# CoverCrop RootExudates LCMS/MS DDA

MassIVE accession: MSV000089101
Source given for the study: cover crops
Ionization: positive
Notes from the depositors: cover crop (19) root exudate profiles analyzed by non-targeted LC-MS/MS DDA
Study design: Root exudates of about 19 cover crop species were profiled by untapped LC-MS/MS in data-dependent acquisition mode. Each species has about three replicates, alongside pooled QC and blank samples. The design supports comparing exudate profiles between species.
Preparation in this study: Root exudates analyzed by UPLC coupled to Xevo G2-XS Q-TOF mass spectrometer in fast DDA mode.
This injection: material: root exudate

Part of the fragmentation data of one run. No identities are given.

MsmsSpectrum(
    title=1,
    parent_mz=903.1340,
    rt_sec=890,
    ions=[(139.1384, 4), (154.1710, 3), (245.0775, 3), (372.2018, 5), (429.2776, 4), (578.8853, 3), (657.8389, 3), (659.4308, 5), (747.6748, 3), (818.9851, 4), (820.9998, 3), (903.1227, 100)]
)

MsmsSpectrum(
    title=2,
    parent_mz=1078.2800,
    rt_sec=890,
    ions=[(351.2192, 37), (371.1111, 43), (374.0979, 37), (661.8287, 49), (705.8755, 37), (875.7595, 43), (891.1694, 39), (897.0640, 49), (1063.8976, 100)]
)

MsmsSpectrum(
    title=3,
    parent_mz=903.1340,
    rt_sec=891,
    ions=[(246.1260, 60), (441.2944, 54), (687.6715, 100), (816.9730, 51), (857.6502, 69), (862.9459, 54), (875.9285, 60), (887.6891, 51)]
)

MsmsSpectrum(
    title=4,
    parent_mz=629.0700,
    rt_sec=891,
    ions=[(133.0869, 45), (177.1046, 57), (225.0667, 57), (254.2492, 49), (256.0123, 39), (265.1540, 41), (303.0678, 39), (322.3966, 100), (372.1014, 59), (415.2632, 43), (418.1380, 37), (591.3837, 51), (611.2706, 53)]
)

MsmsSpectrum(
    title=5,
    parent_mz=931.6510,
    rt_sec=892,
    ions=[(136.0946, 5), (303.1508, 5), (320.2578, 6), (343.2267, 15), (702.6624, 7), (903.1085, 8), (914.9600, 6), (931.6526, 100)]
)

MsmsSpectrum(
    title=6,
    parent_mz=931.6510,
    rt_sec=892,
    ions=[(321.3145, 10), (385.0096, 12), (415.0792, 13), (448.8248, 11), (574.0547, 12), (642.8210, 10), (800.5648, 9), (836.4296, 10), (841.3030, 17), (890.9922, 10), (931.6577, 100)]
)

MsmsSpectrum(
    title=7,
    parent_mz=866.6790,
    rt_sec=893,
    ions=[(239.1608, 4), (574.0038, 7), (593.7256, 2), (741.2343, 3), (848.5518, 2), (855.6099, 3), (866.6702, 100)]
)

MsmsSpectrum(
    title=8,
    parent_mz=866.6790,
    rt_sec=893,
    ions=[(425.1408, 4), (631.9532, 4), (697.0556, 5), (711.4773, 4), (767.5924, 4), (767.7173, 7), (791.5317, 4), (810.5218, 3), (831.6087, 10), (848.6967, 4), (848.9174, 3), (866.6754, 100)]
)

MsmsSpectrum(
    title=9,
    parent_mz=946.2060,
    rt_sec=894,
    ions=[(181.0900, 6), (342.0158, 6), (362.8956, 7), (470.1493, 5), (625.5495, 5), (645.4588, 5), (799.7342, 7), (804.6716, 6), (844.8320, 6), (879.5248, 8), (946.2012, 100)]
)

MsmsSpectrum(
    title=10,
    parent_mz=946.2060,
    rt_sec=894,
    ions=[(274.1137, 6), (656.4802, 7), (695.9241, 6), (869.5638, 6), (903.0734, 6), (946.2075, 100)]
)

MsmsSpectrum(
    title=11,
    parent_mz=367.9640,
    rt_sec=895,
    ions=[(95.0142, 5), (120.0678, 4), (162.1342, 3), (221.1096, 3), (249.1553, 4), (253.0992, 4), (326.9631, 100), (326.9790, 50), (327.9694, 32), (327.9925, 8), (328.9581, 3)]
)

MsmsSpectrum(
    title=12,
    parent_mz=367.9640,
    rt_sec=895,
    ions=[(326.9669, 100), (326.9990, 4), (327.9711, 23)]
)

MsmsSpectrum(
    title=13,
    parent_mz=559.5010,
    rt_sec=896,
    ions=[(221.1214, 49), (264.0788, 35), (302.2211, 100), (340.0078, 35), (519.0349, 33), (519.4451, 33)]
)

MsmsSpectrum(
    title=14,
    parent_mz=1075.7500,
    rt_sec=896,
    ions=[(169.0725, 100), (445.3952, 67), (478.0871, 93), (684.9487, 78), (744.4932, 67), (834.5936, 85), (976.9266, 67), (1035.2634, 67)]
)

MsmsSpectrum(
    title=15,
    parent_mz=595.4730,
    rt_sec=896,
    ions=[(231.9805, 15), (317.1530, 55), (357.0720, 18), (427.3036, 15), (554.9556, 31), (555.2724, 19), (595.4790, 100)]
)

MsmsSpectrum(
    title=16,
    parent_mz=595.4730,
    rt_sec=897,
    ions=[(217.0787, 100), (231.0870, 33), (349.1984, 26), (447.9713, 64), (500.9931, 47)]
)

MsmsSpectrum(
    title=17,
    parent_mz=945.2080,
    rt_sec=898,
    ions=[(367.2123, 8), (389.8987, 4), (658.6940, 4), (704.9185, 6), (900.7126, 4), (945.2210, 100)]
)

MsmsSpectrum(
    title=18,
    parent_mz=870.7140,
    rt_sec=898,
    ions=[(128.1395, 6), (173.1234, 5), (193.1272, 5), (462.0865, 5), (742.4483, 6), (783.7281, 6), (783.9439, 6), (787.4824, 7), (825.5885, 8), (827.0057, 5), (855.3952, 6), (870.7172, 100)]
)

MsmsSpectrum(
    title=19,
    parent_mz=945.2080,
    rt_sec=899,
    ions=[(233.9319, 10), (667.3505, 7), (707.3891, 5), (765.1870, 8), (849.6431, 5), (899.7296, 4), (911.7438, 5), (945.1978, 100)]
)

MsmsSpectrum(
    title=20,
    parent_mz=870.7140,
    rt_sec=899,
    ions=[(355.9051, 4), (373.0584, 5), (395.2878, 4), (399.8200, 4), (564.5775, 4), (699.4784, 5), (713.4933, 4), (715.0113, 6), (719.1216, 4), (800.5438, 4), (854.5919, 4), (870.7208, 100)]
)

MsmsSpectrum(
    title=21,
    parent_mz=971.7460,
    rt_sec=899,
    ions=[(318.2292, 75), (424.1497, 72), (438.7974, 59), (526.5127, 62), (586.8015, 100), (765.6957, 56), (841.4587, 59), (897.5709, 69), (912.5385, 69), (957.5825, 56)]
)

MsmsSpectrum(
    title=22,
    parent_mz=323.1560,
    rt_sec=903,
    ions=[(91.0513, 8), (93.0717, 5), (103.0179, 8), (115.0539, 4), (150.8701, 4), (205.1248, 4), (219.1302, 5), (239.9490, 4), (241.1411, 6), (249.9970, 10), (250.9736, 4), (250.9840, 10), (265.0208, 19), (266.0266, 9), (267.0121, 9), (267.0361, 12), (281.0523, 6), (282.0531, 100), (282.1601, 4), (282.3199, 5), (283.0508, 51)]
)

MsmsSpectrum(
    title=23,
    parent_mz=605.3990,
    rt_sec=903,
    ions=[(469.8515, 100), (475.3036, 75), (551.3195, 75)]
)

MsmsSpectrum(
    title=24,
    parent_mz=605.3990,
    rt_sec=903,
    ions=[(107.9672, 20), (299.0832, 19), (371.2302, 19), (389.1685, 31), (587.5299, 18), (605.3942, 100)]
)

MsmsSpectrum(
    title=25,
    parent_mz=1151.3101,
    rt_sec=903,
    ions=[(630.6359, 88), (641.3942, 59), (905.8473, 49), (923.5974, 59), (965.9939, 71), (1065.9410, 44), (1067.9467, 100)]
)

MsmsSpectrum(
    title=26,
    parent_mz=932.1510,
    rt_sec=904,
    ions=[(355.2523, 5), (409.7574, 3), (516.2234, 2), (530.0080, 2), (620.5307, 3), (632.3326, 2), (698.8328, 3), (701.9540, 7), (891.1044, 3), (932.1509, 100)]
)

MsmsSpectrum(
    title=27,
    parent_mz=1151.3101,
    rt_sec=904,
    ions=[(344.0105, 32), (371.1205, 77), (373.1047, 100), (415.0425, 35), (447.1040, 33), (448.1111, 32), (651.2269, 49), (660.1056, 77), (807.1442, 49), (811.8230, 75), (955.7232, 39), (1041.7273, 54), (1051.7598, 32), (1086.0073, 32), (1110.9438, 49), (1138.8409, 72)]
)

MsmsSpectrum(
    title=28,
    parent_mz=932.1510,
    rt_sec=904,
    ions=[(306.2050, 6), (337.2752, 3), (523.4366, 3), (637.8628, 3), (757.5593, 3), (774.6486, 4), (932.1418, 100)]
)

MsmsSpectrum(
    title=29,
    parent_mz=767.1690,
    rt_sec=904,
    ions=[(134.1014, 2), (200.9433, 1), (285.0462, 1), (412.0943, 2), (430.0798, 2), (447.7748, 1), (454.0990, 1), (493.3597, 1), (500.0137, 1), (505.1091, 2), (545.2925, 1), (545.3657, 1), (563.3561, 1), (589.8547, 1), (686.4507, 2), (730.5543, 1), (740.7507, 2), (750.2680, 3), (767.1725, 100)]
)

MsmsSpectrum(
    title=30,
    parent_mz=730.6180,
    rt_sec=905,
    ions=[(209.0882, 49), (276.0089, 27), (333.2068, 28), (335.1555, 30), (356.0460, 31), (523.1718, 46), (530.3236, 40), (640.3363, 67), (649.3145, 27), (649.9811, 33), (704.2924, 33), (730.6218, 100)]
)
